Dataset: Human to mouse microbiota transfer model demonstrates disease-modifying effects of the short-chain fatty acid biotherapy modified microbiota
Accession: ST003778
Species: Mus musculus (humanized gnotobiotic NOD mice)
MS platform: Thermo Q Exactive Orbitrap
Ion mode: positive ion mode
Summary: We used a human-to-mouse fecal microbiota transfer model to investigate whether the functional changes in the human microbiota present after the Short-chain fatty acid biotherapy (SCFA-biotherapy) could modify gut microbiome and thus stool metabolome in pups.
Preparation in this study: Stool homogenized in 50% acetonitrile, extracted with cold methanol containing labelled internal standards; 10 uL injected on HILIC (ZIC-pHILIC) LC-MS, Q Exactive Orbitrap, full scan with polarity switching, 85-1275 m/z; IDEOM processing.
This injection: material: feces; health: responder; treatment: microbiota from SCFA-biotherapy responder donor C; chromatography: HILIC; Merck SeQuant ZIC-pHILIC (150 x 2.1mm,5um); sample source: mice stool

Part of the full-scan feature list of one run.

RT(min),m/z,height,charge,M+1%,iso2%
9.05,248.1031,1.2e6,-,-,-
9.06,234.1341,5.6e6,-,-,-
9.06,234.0769,5.0e6,1,15,-
9.06,210.0878,4.9e6,-,-,-
9.06,99.0554,2.0e6,-,-,-
9.06,142.0866,1.1e6,-,-,-
9.06,229.0409,1.1e6,-,-,-
9.06,470.2149,1.0e6,-,-,-
9.08,231.1138,4.0e6,-,-,-
9.08,357.1836,2.8e6,-,-,-
9.08,143.0818,2.0e6,-,-,-
9.08,240.1346,1.3e6,-,-,-
9.08,358.1629,1.1e6,-,-,-
9.09,289.2125,1.6e6,-,-,-
9.09,309.2007,1.5e6,-,-,-
9.09,361.1395,1.2e6,-,-,-
9.11,332.1607,4.3e6,1,34,-
9.12,246.0873,4.7e6,1,16,-
9.12,253.1553,1.1e6,-,-,-
9.12,415.1727,1.1e6,-,-,-
9.12,221.1031,1.0e6,-,-,-
9.12,421.1611,1.0e6,-,-,-
9.14,320.1975,1.8e6,-,-,-
9.14,317.1710,1.6e6,-,-,-
9.14,298.1473,1.6e6,-,-,-
9.14,186.1242,1.3e6,-,-,-
9.14,227.1291,1.1e6,-,-,-
9.15,189.1239,4.1e6,-,-,-
9.15,296.1621,3.4e6,-,-,-
9.15,336.1920,2.3e6,-,-,-
9.15,453.2357,1.7e6,-,-,-
9.15,397.1617,1.3e6,-,-,-
9.15,132.0658,1.3e6,-,-,-
9.15,313.1761,1.1e6,-,-,-
9.15,301.0900,1.0e6,-,-,-
9.15,354.1178,1.0e6,-,-,-
9.17,208.0833,1.4e6,-,-,-
9.17,399.1776,1.1e6,-,-,-
9.19,176.1286,4.9e6,-,-,-
9.19,159.0768,3.4e6,-,-,-
